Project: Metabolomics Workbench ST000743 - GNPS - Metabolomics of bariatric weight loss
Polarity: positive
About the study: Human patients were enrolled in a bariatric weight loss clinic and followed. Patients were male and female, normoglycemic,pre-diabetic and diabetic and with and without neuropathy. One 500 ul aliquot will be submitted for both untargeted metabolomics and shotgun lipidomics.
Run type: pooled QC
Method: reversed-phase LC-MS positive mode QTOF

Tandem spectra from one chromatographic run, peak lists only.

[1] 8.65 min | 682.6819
1. 59.0623 (4)
2. 265.2656 (3)
3. 369.3552 (4)
4. 440.2101 (4)
5. 465.3929 (4)
6. 496.2704 (7)
7. 497.2764 (12)
8. 552.3309 (9)
9. 553.3279 (17)
10. 553.3593 (4)
11. 608.3967 (9)
12. 609.3992 (30)
13. 615.6204 (4)
14. 619.6108 (7)
15. 664.4866 (3)
16. 665.4125 (2)
17. 665.4588 (100)
18. 682.6862 (89)

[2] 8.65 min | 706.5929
1. 59.0615 (4)
2. 71.0650 (2)
3. 337.2257 (3)
4. 367.3356 (8)
5. 370.3521 (2)
6. 385.3430 (15)
7. 407.3216 (2)
8. 409.3311 (2)
9. 461.3484 (2)
10. 521.4520 (3)
11. 547.4635 (10)
12. 547.4971 (3)
13. 629.5291 (4)
14. 647.5500 (4)
15. 671.5533 (5)
16. 671.5886 (4)
17. 689.5822 (4)
18. 706.5961 (100)

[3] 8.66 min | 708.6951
1. 59.0622 (6)
2. 88.1131 (3)
3. 386.3430 (1)
4. 387.3543 (1)
5. 429.2474 (2)
6. 430.2531 (2)
7. 495.2639 (4)
8. 548.4702 (1)
9. 551.3049 (1)
10. 551.3260 (3)
11. 607.3981 (2)
12. 612.8307 (2)
13. 632.6351 (2)
14. 645.6411 (1)
15. 673.6116 (4)
16. 673.6648 (2)
17. 691.4730 (2)
18. 708.6938 (100)

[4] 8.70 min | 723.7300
1. 59.0620 (2)
2. 88.1127 (17)
3. 133.0885 (1)
4. 264.2619 (2)
5. 369.3523 (7)
6. 370.3546 (9)
7. 495.2765 (2)
8. 551.3259 (3)
9. 600.6119 (1)
10. 607.3865 (5)
11. 618.6174 (10)
12. 636.6219 (3)
13. 636.6456 (4)
14. 663.4527 (22)
15. 664.4504 (2)
16. 706.4984 (6)
17. 706.5911 (3)
18. 723.7322 (100)

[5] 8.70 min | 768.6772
1. 59.0643 (1)
2. 88.1138 (9)
3. 119.0243 (1)
4. 184.0747 (9)
5. 310.3081 (9)
6. 341.2968 (4)
7. 361.2701 (4)
8. 467.3783 (8)
9. 495.4048 (9)
10. 579.5239 (7)
11. 579.5518 (7)
12. 627.5328 (10)
13. 627.5541 (3)
14. 686.4496 (2)
15. 686.6346 (2)
16. 750.5239 (3)
17. 766.1484 (3)
18. 768.6719 (100)

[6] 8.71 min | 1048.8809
1. 413.2651 (12)
2. 656.5308 (3)
3. 658.6081 (100)
4. 1048.8862 (60)

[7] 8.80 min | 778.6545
1. 193.0158 (3)
2. 221.0468 (11)
3. 237.0415 (4)
4. 461.2985 (4)
5. 473.3299 (16)
6. 489.3264 (3)
7. 491.3410 (5)
8. 519.4381 (2)
9. 547.4682 (5)
10. 575.5056 (3)
11. 579.5318 (3)
12. 660.6336 (2)
13. 713.5710 (3)
14. 725.6136 (9)
15. 731.5873 (4)
16. 743.6207 (73)
17. 761.6298 (13)
18. 778.6569 (100)

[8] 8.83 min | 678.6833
1. 133.0793 (4)
2. 247.2056 (5)
3. 291.2353 (9)
4. 292.2927 (8)
5. 293.3006 (14)
6. 294.3020 (12)
7. 535.3178 (5)
8. 580.5128 (8)
9. 580.5495 (20)
10. 642.6356 (12)
11. 642.6674 (9)
12. 643.5670 (6)
13. 643.6231 (5)
14. 660.6530 (84)
15. 661.4628 (25)
16. 661.6656 (8)
17. 661.6872 (7)
18. 678.6761 (100)

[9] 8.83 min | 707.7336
1. 88.1124 (57)
2. 184.0720 (11)
3. 317.1169 (15)
4. 337.2721 (23)
5. 368.3311 (16)
6. 429.2492 (52)
7. 434.3436 (17)
8. 524.4591 (100)
9. 608.6168 (21)
10. 630.5188 (63)
11. 634.6171 (42)
12. 648.5579 (32)
13. 672.6224 (43)
14. 672.6508 (76)
15. 675.6403 (43)
16. 690.6974 (66)
17. 690.7372 (60)
18. 707.7279 (33)

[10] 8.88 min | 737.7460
1. 88.1133 (25)
2. 264.2676 (3)
3. 282.2776 (1)
4. 614.6198 (2)
5. 632.6313 (20)
6. 650.6462 (8)
7. 720.5876 (1)
8. 735.3909 (1)
9. 737.7500 (100)

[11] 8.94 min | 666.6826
1. 59.0629 (3)
2. 278.2844 (3)
3. 279.2915 (3)
4. 280.2923 (2)
5. 298.3108 (1)
6. 311.2964 (3)
7. 369.3557 (5)
8. 553.3332 (2)
9. 610.3818 (2)
10. 617.5912 (1)
11. 630.6511 (2)
12. 631.5812 (1)
13. 631.6039 (1)
14. 631.6444 (1)
15. 648.6584 (34)
16. 649.5165 (2)
17. 649.6328 (1)
18. 666.6788 (100)

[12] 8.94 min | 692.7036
1. 59.0619 (7)
2. 264.1706 (1)
3. 301.1398 (12)
4. 302.1460 (8)
5. 339.2902 (2)
6. 393.3306 (1)
7. 413.2668 (25)
8. 414.2689 (35)
9. 634.6604 (1)
10. 657.5861 (3)
11. 674.6605 (1)
12. 675.6648 (2)
13. 692.7011 (100)

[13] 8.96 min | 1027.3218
1. 184.0738 (1)
2. 237.0753 (18)
3. 238.0815 (16)
4. 311.0878 (2)
5. 311.1034 (2)
6. 371.0979 (1)
7. 780.5707 (4)
8. 835.6738 (3)
9. 865.5747 (6)
10. 893.7170 (6)
11. 935.7142 (6)
12. 945.7358 (3)
13. 966.2748 (2)
14. 978.2516 (22)
15. 978.3182 (8)
16. 1027.3074 (100)

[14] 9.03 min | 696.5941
1. 292.2990 (10)
2. 293.2087 (11)
3. 311.2226 (9)
4. 328.3224 (15)
5. 369.3552 (75)
6. 397.3363 (10)
7. 409.3238 (8)
8. 423.3421 (13)
9. 495.4376 (10)
10. 537.4924 (11)
11. 580.5244 (10)
12. 581.5394 (82)
13. 660.6616 (9)
14. 661.5861 (8)
15. 661.6166 (7)
16. 678.6404 (11)
17. 678.6827 (100)
18. 679.6326 (9)

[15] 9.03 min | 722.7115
1. 59.0623 (8)
2. 88.1109 (1)
3. 278.2889 (1)
4. 369.3569 (1)
5. 425.3583 (1)
6. 437.3721 (1)
7. 449.3586 (2)
8. 451.2206 (1)
9. 581.5326 (1)
10. 589.5191 (1)
11. 646.6480 (3)
12. 664.6327 (1)
13. 669.6576 (1)
14. 687.6093 (1)
15. 687.6833 (1)
16. 705.4778 (2)
17. 705.5142 (1)
18. 722.7151 (100)

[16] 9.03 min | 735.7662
1. 436.3561 (3)
2. 437.3631 (7)
3. 438.3672 (12)
4. 461.3656 (11)
5. 462.3692 (21)
6. 464.3831 (6)
7. 518.4314 (2)
8. 575.5066 (24)
9. 576.5047 (100)
10. 634.6288 (2)
11. 718.6085 (5)
12. 735.7703 (10)

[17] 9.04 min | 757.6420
1. 59.0618 (6)
2. 184.0712 (8)
3. 185.0711 (2)
4. 367.2447 (8)
5. 574.4915 (2)
6. 616.6119 (1)
7. 672.6285 (2)
8. 674.6635 (3)
9. 675.6107 (2)
10. 675.6417 (13)
11. 675.6691 (9)
12. 699.5131 (3)
13. 727.7542 (2)
14. 757.6317 (100)

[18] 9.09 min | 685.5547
1. 183.1725 (2)
2. 317.2107 (3)
3. 369.3494 (6)
4. 383.3200 (5)
5. 384.3199 (6)
6. 411.3448 (35)
7. 412.3496 (54)
8. 439.3765 (32)
9. 440.3791 (59)
10. 467.4062 (42)
11. 468.4116 (100)
12. 495.4407 (13)
13. 496.4416 (26)
14. 523.4760 (8)
15. 524.4727 (34)
16. 551.5068 (2)
17. 552.5099 (14)

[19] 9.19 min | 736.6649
1. 263.2374 (2)
2. 437.3624 (7)
3. 439.3783 (56)
4. 463.3788 (6)
5. 465.3920 (14)
6. 491.4090 (10)
7. 493.4253 (5)
8. 519.4407 (100)
9. 521.4573 (3)
10. 547.4722 (12)
11. 575.5023 (10)
12. 701.5818 (3)
13. 719.6147 (3)

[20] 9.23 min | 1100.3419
1. 207.0633 (1)
2. 237.0790 (15)
3. 311.0949 (2)
4. 355.0579 (1)
5. 385.1075 (1)
6. 459.1390 (1)
7. 503.1015 (1)
8. 533.1567 (1)
9. 829.1993 (1)
10. 829.2289 (1)
11. 1040.6323 (1)
12. 1051.2798 (10)
13. 1100.3361 (100)

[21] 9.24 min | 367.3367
1. 88.1130 (92)
2. 89.1166 (32)
3. 133.0994 (2)
4. 145.0997 (5)
5. 147.1142 (2)
6. 159.1147 (5)
7. 199.1445 (2)
8. 322.3124 (6)
9. 367.3340 (100)

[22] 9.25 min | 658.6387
1. 360.3525 (17)
2. 640.6275 (100)
3. 658.6447 (31)

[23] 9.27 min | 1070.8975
1. 413.2628 (63)
2. 414.2634 (2)
3. 607.3812 (2)
4. 663.4498 (14)
5. 679.6155 (2)
6. 680.4745 (2)
7. 680.6226 (72)
8. 1010.6531 (2)
9. 1070.8838 (100)

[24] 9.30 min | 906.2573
1. 207.0299 (1)
2. 221.0830 (3)
3. 266.9983 (1)
4. 281.0513 (3)
5. 295.1057 (1)
6. 341.0179 (4)
7. 355.0684 (12)
8. 400.9845 (1)
9. 415.0309 (1)
10. 429.0879 (16)
11. 489.0623 (1)
12. 503.1106 (2)
13. 889.2261 (1)
14. 903.3561 (1)
15. 906.2585 (100)

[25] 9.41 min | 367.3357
1. 88.1126 (100)
2. 89.1155 (36)
3. 145.1036 (3)
4. 159.1165 (3)
5. 322.3128 (3)
6. 367.3333 (64)

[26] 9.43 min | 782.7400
1. 88.1119 (21)
2. 184.0721 (100)
3. 264.2678 (9)
4. 495.4377 (7)
5. 523.4744 (25)
6. 551.5024 (71)
7. 577.5167 (6)
8. 599.5021 (13)
9. 723.4939 (25)

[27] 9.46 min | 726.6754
1. 88.1126 (5)
2. 326.3122 (2)
3. 453.3891 (7)
4. 467.4023 (3)
5. 481.4281 (13)
6. 495.4318 (2)
7. 495.4528 (1)
8. 509.4244 (1)
9. 509.4653 (9)
10. 523.4639 (3)
11. 543.4933 (1)
12. 666.4870 (2)
13. 685.4098 (6)
14. 685.4389 (11)
15. 685.4640 (1)
16. 708.7503 (1)
17. 709.6392 (1)
18. 726.6666 (100)

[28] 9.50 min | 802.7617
1. 184.0742 (5)
2. 505.4209 (11)
3. 507.4378 (10)
4. 517.4238 (5)
5. 520.5082 (15)
6. 522.5220 (18)
7. 538.5155 (7)
8. 540.5328 (4)
9. 543.4373 (4)
10. 545.4541 (4)
11. 546.5225 (4)
12. 559.4648 (4)
13. 585.4884 (5)
14. 599.5030 (4)
15. 601.5159 (6)
16. 784.7568 (12)
17. 785.6606 (6)
18. 802.7535 (100)

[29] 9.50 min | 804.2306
1. 355.0645 (12)
2. 371.0959 (14)
3. 413.2653 (100)
4. 414.2693 (88)
5. 499.6817 (13)
6. 500.6894 (16)
7. 501.7055 (10)
8. 521.5057 (8)
9. 523.5342 (11)
10. 531.3953 (13)
11. 577.5115 (11)
12. 611.8682 (10)
13. 621.4882 (29)
14. 744.4752 (9)
15. 744.6349 (8)
16. 745.4628 (11)
17. 745.4824 (14)
18. 804.2263 (25)

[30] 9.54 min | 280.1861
1. 121.0282 (5)
2. 122.0318 (4)
3. 149.0230 (100)
4. 150.0263 (99)
5. 205.0852 (6)
6. 206.0897 (16)

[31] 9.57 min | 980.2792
1. 147.0646 (1)
2. 207.0311 (1)
3. 221.0831 (3)
4. 266.9957 (1)
5. 281.0505 (8)
6. 295.1024 (1)
7. 341.0177 (4)
8. 355.0695 (8)
9. 369.1215 (1)
10. 415.0338 (2)
11. 429.0887 (13)
12. 503.1063 (10)
13. 963.2515 (2)
14. 977.1392 (1)
15. 980.2742 (100)

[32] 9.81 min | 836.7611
1. 88.1120 (24)
2. 184.0715 (7)
3. 313.2728 (7)
4. 521.4564 (6)
5. 523.4695 (37)
6. 549.4847 (59)
7. 551.5007 (100)
8. 563.4564 (5)
9. 563.4752 (5)
10. 565.4872 (4)
11. 575.4993 (5)
12. 577.5181 (88)
13. 579.5332 (5)
14. 605.5557 (21)
15. 819.6940 (12)
16. 819.7291 (4)

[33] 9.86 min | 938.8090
1. 88.1129 (22)
2. 339.2890 (6)
3. 549.4847 (11)
4. 577.5140 (15)
5. 599.4995 (3)
6. 601.5156 (20)
7. 603.5332 (69)
8. 615.4934 (3)
9. 617.5092 (9)
10. 623.5020 (23)
11. 625.5165 (69)
12. 627.5331 (100)
13. 629.5456 (12)
14. 639.4930 (8)
15. 651.5249 (4)
16. 665.5138 (3)
17. 903.7454 (3)
18. 921.7494 (46)

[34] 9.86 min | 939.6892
1. 88.1134 (7)
2. 578.5212 (2)
3. 601.5197 (2)
4. 602.5228 (2)
5. 603.5337 (7)
6. 604.5361 (11)
7. 623.5012 (2)
8. 624.5098 (3)
9. 625.5179 (6)
10. 626.5222 (12)
11. 627.5359 (8)
12. 628.5376 (18)
13. 630.5489 (2)
14. 640.5040 (2)
15. 823.6786 (2)
16. 873.6927 (2)
17. 922.7566 (12)
18. 939.6843 (100)

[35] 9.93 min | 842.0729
1. 285.2526 (13)
2. 313.2782 (13)
3. 495.4559 (13)
4. 509.4547 (17)
5. 521.4517 (39)
6. 523.4769 (100)
7. 543.4253 (53)
8. 545.4487 (22)
9. 549.5008 (18)
10. 569.4540 (50)
11. 575.4928 (53)
12. 575.5264 (30)
13. 577.5016 (55)
14. 582.4780 (18)
15. 603.5405 (44)
16. 627.5232 (14)
17. 825.6724 (11)
18. 825.6975 (38)

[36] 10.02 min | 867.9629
1. 88.1141 (62)
2. 89.1201 (26)
3. 523.4675 (21)
4. 563.7772 (28)
5. 563.7972 (83)
6. 564.8129 (39)
7. 565.8278 (32)
8. 577.5137 (38)
9. 578.5239 (100)
10. 579.5026 (24)
11. 579.5310 (60)
12. 579.8100 (15)
13. 580.5320 (93)
14. 593.5134 (57)
15. 611.8682 (39)
16. 612.8875 (56)
17. 799.6710 (43)
18. 850.7603 (24)

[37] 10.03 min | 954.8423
1. 102.1276 (16)
2. 223.0647 (2)
3. 281.0540 (4)
4. 341.0180 (3)
5. 355.0668 (9)
6. 356.0688 (5)
7. 357.0703 (5)
8. 358.0736 (2)
9. 371.1000 (8)
10. 372.0982 (4)
11. 373.1012 (4)
12. 429.0887 (3)
13. 430.0912 (3)
14. 431.0775 (3)
15. 445.1236 (4)
16. 446.1168 (2)
17. 447.1189 (3)
18. 954.8340 (100)

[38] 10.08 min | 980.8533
1. 102.1271 (12)
2. 369.3388 (1)
3. 652.5992 (2)
4. 945.8033 (2)
5. 962.8821 (1)
6. 977.7092 (1)
7. 980.8507 (100)

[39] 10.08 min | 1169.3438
1. 59.0634 (4)
2. 1086.5498 (5)
3. 1116.5647 (4)
4. 1169.3544 (100)

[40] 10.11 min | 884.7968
1. 261.2202 (4)
2. 561.4858 (9)
3. 563.5035 (4)
4. 573.4849 (3)
5. 575.5023 (5)
6. 585.4871 (35)
7. 587.5023 (100)
8. 589.5179 (55)
9. 597.4873 (25)
10. 599.5024 (67)
11. 601.5186 (14)
12. 603.5314 (4)
13. 611.5035 (4)
14. 613.5177 (5)
15. 625.5147 (10)
16. 849.7318 (8)
17. 866.8276 (12)
18. 867.7436 (63)

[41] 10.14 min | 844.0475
1. 231.1666 (5)
2. 263.2416 (23)
3. 265.2848 (17)
4. 523.4803 (16)
5. 546.5669 (33)
6. 547.4644 (57)
7. 549.4778 (16)
8. 549.5043 (16)
9. 576.5102 (25)
10. 577.4985 (84)
11. 577.5408 (25)
12. 587.5959 (67)
13. 599.5013 (51)
14. 826.8134 (100)
15. 827.7158 (15)

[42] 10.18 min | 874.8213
1. 263.2354 (7)
2. 264.2395 (5)
3. 573.4862 (14)
4. 574.4896 (41)
5. 575.4966 (69)
6. 576.5033 (93)
7. 577.5067 (96)
8. 578.5205 (26)
9. 579.5231 (26)
10. 599.5013 (33)
11. 600.5042 (79)
12. 601.5073 (88)
13. 602.5208 (27)
14. 603.5230 (33)
15. 839.7383 (15)
16. 856.7447 (4)
17. 857.7473 (100)
18. 871.9813 (7)

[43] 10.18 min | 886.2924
1. 264.2664 (7)
2. 563.4993 (11)
3. 564.5108 (22)
4. 565.5089 (10)
5. 575.4938 (6)
6. 576.5070 (10)
7. 577.5048 (9)
8. 581.8328 (54)
9. 582.8373 (5)
10. 589.5153 (5)
11. 599.4948 (5)
12. 600.5092 (7)
13. 601.5107 (8)
14. 612.5189 (5)
15. 613.8894 (28)
16. 867.8371 (43)
17. 868.8557 (7)
18. 886.2941 (100)

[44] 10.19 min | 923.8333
1. 287.2366 (9)
2. 339.2894 (11)
3. 575.5024 (31)
4. 576.5059 (49)
5. 577.5180 (11)
6. 578.5205 (18)
7. 600.5047 (9)
8. 601.5178 (62)
9. 602.5213 (100)
10. 603.5331 (24)
11. 604.5359 (46)
12. 623.5021 (25)
13. 624.5056 (53)
14. 625.5184 (23)
15. 626.5220 (45)
16. 649.5175 (11)
17. 650.5213 (28)
18. 906.7613 (82)

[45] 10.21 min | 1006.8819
1. 102.1276 (16)
2. 184.0764 (1)
3. 577.5103 (1)
4. 599.5003 (1)
5. 600.5023 (1)
6. 601.5328 (3)
7. 602.5063 (1)
8. 905.7252 (1)
9. 905.7708 (3)
10. 953.5799 (1)
11. 1003.6050 (1)
12. 1006.8781 (100)

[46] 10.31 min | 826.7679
1. 523.4661 (1)
2. 524.4735 (4)
3. 525.4756 (8)
4. 526.4802 (10)
5. 527.4858 (4)
6. 549.4848 (1)
7. 550.4871 (4)
8. 551.4940 (14)
9. 552.4967 (22)
10. 553.5026 (18)
11. 554.5112 (5)
12. 555.5103 (2)
13. 578.5171 (1)
14. 579.5271 (6)
15. 580.5225 (6)
16. 580.5497 (2)
17. 581.5352 (6)
18. 826.7669 (100)

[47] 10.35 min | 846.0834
1. 123.1168 (17)
2. 264.2682 (64)
3. 266.2647 (9)
4. 547.4875 (24)
5. 549.4892 (37)
6. 551.5091 (37)
7. 573.4554 (50)
8. 573.4968 (62)
9. 574.4783 (12)
10. 575.5064 (100)
11. 579.5180 (63)
12. 601.5090 (64)

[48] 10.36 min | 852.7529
1. 549.4850 (5)
2. 550.4867 (13)
3. 551.4931 (27)
4. 552.4996 (45)
5. 553.5069 (50)
6. 554.5120 (37)
7. 555.5141 (19)
8. 575.5020 (11)
9. 576.5030 (31)
10. 577.5099 (63)
11. 578.5084 (100)
12. 579.5135 (75)
13. 580.5271 (17)
14. 581.5281 (13)
15. 604.5367 (3)
16. 606.5359 (4)
17. 607.5386 (3)
18. 835.7457 (5)

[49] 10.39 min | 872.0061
1. 265.2660 (39)
2. 551.5073 (24)
3. 573.4721 (25)
4. 573.4965 (29)
5. 574.4674 (27)
6. 574.4870 (72)
7. 575.4838 (60)
8. 576.5034 (70)
9. 577.5149 (50)
10. 598.4996 (81)
11. 599.5083 (63)
12. 600.4827 (30)
13. 600.5054 (44)
14. 600.5242 (38)
15. 601.5101 (63)
16. 615.6205 (26)
17. 854.7396 (100)
18. 857.7803 (49)

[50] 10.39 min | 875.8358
1. 239.2364 (3)
2. 263.2366 (9)
3. 265.2521 (5)
4. 313.2736 (5)
5. 339.2895 (4)
6. 573.4872 (3)
7. 574.4907 (6)
8. 575.5007 (67)
9. 576.5042 (85)
10. 577.5156 (64)
11. 578.5191 (87)
12. 601.5164 (67)
13. 602.5202 (100)
14. 603.5363 (13)
15. 604.5337 (27)
16. 840.7507 (9)
17. 858.7604 (52)
18. 872.9952 (7)

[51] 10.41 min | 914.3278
1. 608.8610 (4)
2. 609.8673 (40)
3. 610.8744 (43)
4. 611.8805 (33)
5. 612.8859 (23)
6. 613.8890 (9)
7. 614.8928 (1)
8. 895.8652 (2)
9. 914.3275 (100)

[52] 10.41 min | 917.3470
1. 611.8797 (17)
2. 612.8834 (85)
3. 613.8904 (66)
4. 614.8954 (11)
5. 914.4050 (2)
6. 917.3434 (100)

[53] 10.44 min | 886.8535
1. 264.2669 (8)
2. 287.2348 (8)
3. 563.4996 (13)
4. 565.5176 (90)
5. 577.5206 (7)
6. 586.6000 (7)
7. 587.5028 (83)
8. 589.5166 (100)
9. 599.5045 (25)
10. 601.5156 (86)
11. 602.5743 (6)
12. 604.6010 (20)
13. 612.6020 (7)
14. 613.5182 (27)
15. 630.6246 (15)
16. 632.6319 (6)
17. 868.8404 (63)
18. 869.7621 (46)

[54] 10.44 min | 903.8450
1. 577.5153 (6)
2. 578.5192 (15)
3. 579.5245 (19)
4. 580.5276 (13)
5. 600.5043 (14)
6. 601.5123 (38)
7. 602.5178 (65)
8. 603.5258 (90)
9. 604.5317 (100)
10. 605.5402 (70)
11. 606.5435 (59)
12. 607.5545 (8)
13. 628.5351 (11)
14. 629.5406 (22)
15. 630.5468 (20)
16. 868.7723 (10)
17. 886.7863 (67)
18. 900.9205 (6)

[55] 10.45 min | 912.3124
1. 264.2684 (2)
2. 287.2371 (3)
3. 339.2912 (2)
4. 591.5350 (28)
5. 607.8533 (13)
6. 608.8609 (17)
7. 609.8671 (16)
8. 610.8727 (11)
9. 611.8798 (8)
10. 612.8885 (5)
11. 613.5225 (7)
12. 613.8867 (2)
13. 614.6331 (2)
14. 625.5223 (5)
15. 639.5348 (2)
16. 894.8660 (14)
17. 895.7681 (7)
18. 912.3158 (100)

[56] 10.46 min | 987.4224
1. 88.1137 (10)
2. 102.1250 (2)
3. 905.7553 (100)
4. 929.7428 (3)
5. 929.7657 (5)
6. 987.4327 (96)

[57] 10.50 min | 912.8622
1. 264.2676 (16)
2. 287.2350 (8)
3. 565.5220 (30)
4. 589.5130 (8)
5. 591.5336 (100)
6. 599.4998 (8)
7. 611.4968 (7)
8. 613.5178 (22)
9. 614.6216 (17)
10. 615.5327 (12)
11. 625.5186 (24)
12. 627.5327 (12)
13. 630.6166 (28)
14. 632.6319 (67)
15. 639.5397 (9)
16. 830.7279 (8)
17. 894.8640 (95)
18. 895.7740 (31)

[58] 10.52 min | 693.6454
1. 161.1314 (2)
2. 162.1351 (2)
3. 369.3519 (29)
4. 370.3557 (76)
5. 371.3584 (100)
6. 372.3616 (41)
7. 676.5964 (5)

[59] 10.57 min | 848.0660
1. 547.4731 (40)
2. 548.4803 (46)
3. 549.4836 (39)
4. 549.5046 (40)
5. 550.4818 (46)
6. 550.4990 (21)
7. 550.5228 (18)
8. 551.4911 (28)
9. 565.5098 (23)
10. 573.4855 (25)
11. 574.4863 (52)
12. 575.4985 (100)
13. 576.4780 (25)
14. 576.5068 (43)
15. 577.5220 (28)
16. 602.5220 (41)
17. 830.7441 (15)
18. 830.8417 (24)

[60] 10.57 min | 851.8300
1. 549.4882 (5)
2. 550.4915 (9)
3. 551.5036 (45)
4. 552.5063 (71)
5. 577.5189 (65)
6. 578.5220 (100)
7. 579.5323 (3)
8. 580.5383 (7)
9. 606.5523 (4)
10. 834.7598 (4)
11. 849.0681 (2)

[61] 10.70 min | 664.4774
1. 147.1201 (4)
2. 161.1279 (3)
3. 203.1868 (2)
4. 215.1769 (2)
5. 259.2514 (3)
6. 367.3234 (3)
7. 367.3478 (3)
8. 369.3498 (100)
9. 440.2058 (6)
10. 495.2702 (11)
11. 496.2610 (5)
12. 496.2816 (15)
13. 552.3287 (14)
14. 608.3685 (2)
15. 608.3992 (16)
16. 629.5353 (24)
17. 646.6495 (10)
18. 647.5830 (3)

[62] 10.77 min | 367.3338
1. 88.1126 (100)
2. 89.1155 (33)
3. 322.3163 (3)
4. 367.3364 (23)

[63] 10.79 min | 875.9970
1. 263.2331 (3)
2. 265.2489 (2)
3. 313.2734 (2)
4. 574.4835 (2)
5. 575.5058 (44)
6. 576.5070 (91)
7. 577.5157 (61)
8. 578.5235 (82)
9. 601.5209 (38)
10. 602.5214 (100)
11. 603.5346 (16)
12. 604.5352 (11)
13. 788.5995 (2)
14. 858.7675 (20)

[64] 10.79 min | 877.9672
1. 265.2520 (2)
2. 575.5087 (3)
3. 576.5056 (5)
4. 577.5198 (95)
5. 578.5242 (100)
6. 579.5343 (47)
7. 580.5361 (3)
8. 603.5358 (29)
9. 604.5389 (67)
10. 605.5510 (50)
11. 606.5512 (3)
12. 860.7764 (5)
13. 861.7964 (2)

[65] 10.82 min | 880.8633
1. 551.5029 (11)
2. 577.5167 (20)
3. 578.5223 (70)
4. 579.5276 (93)
5. 580.5385 (74)
6. 581.5413 (75)
7. 605.5479 (22)
8. 606.5536 (74)
9. 607.5579 (100)
10. 609.5744 (2)
11. 863.8000 (4)
12. 877.9983 (2)

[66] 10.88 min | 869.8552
1. 579.5370 (12)
2. 580.5390 (56)
3. 581.5421 (100)
4. 582.5451 (81)

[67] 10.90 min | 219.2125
1. 57.0733 (4)
2. 77.0440 (17)
3. 79.0508 (3)
4. 79.0596 (3)
5. 83.0892 (3)
6. 93.0689 (4)
7. 98.9767 (100)
8. 107.0892 (38)
9. 121.1011 (13)
10. 135.0760 (9)
11. 135.1137 (24)
12. 147.1158 (5)
13. 149.1351 (7)
14. 158.9989 (57)
15. 159.0334 (38)
16. 163.1411 (12)
17. 203.1530 (11)
18. 219.2102 (97)

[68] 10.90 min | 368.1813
1. 81.0695 (3)
2. 84.0792 (3)
3. 88.1126 (100)
4. 89.1146 (51)
5. 90.1112 (11)
6. 101.0629 (2)
7. 102.0942 (2)
8. 109.0978 (3)
9. 145.0908 (9)
10. 146.1050 (4)
11. 159.1199 (4)
12. 175.1516 (7)
13. 201.1689 (2)
14. 264.0195 (5)
15. 323.3081 (6)
16. 323.3226 (4)
17. 351.2342 (2)

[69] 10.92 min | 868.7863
1. 579.5357 (26)
2. 580.5388 (91)
3. 581.5428 (100)

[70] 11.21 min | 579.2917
1. 301.1412 (100)
2. 579.2914 (17)

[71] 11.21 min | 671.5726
1. 303.2290 (3)
2. 369.3503 (28)
3. 370.3530 (35)
4. 671.5724 (100)

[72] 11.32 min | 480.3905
1. 88.1127 (60)
2. 89.1158 (23)
3. 90.1194 (2)
4. 167.9932 (16)
5. 445.3605 (2)
6. 462.2514 (8)
7. 480.3944 (100)

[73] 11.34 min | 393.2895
1. 57.0734 (3)
2. 71.0871 (4)
3. 113.1338 (2)
4. 121.0264 (2)
5. 149.0218 (79)
6. 150.0268 (67)
7. 151.0269 (51)
8. 167.0316 (15)
9. 168.0380 (10)
10. 169.0402 (9)
11. 248.9778 (3)
12. 255.8969 (4)
13. 263.1526 (3)
14. 279.1499 (3)
15. 280.1600 (12)
16. 281.1633 (7)
17. 332.9487 (2)
18. 393.2903 (100)

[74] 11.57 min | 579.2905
1. 301.1414 (100)
2. 579.2894 (21)
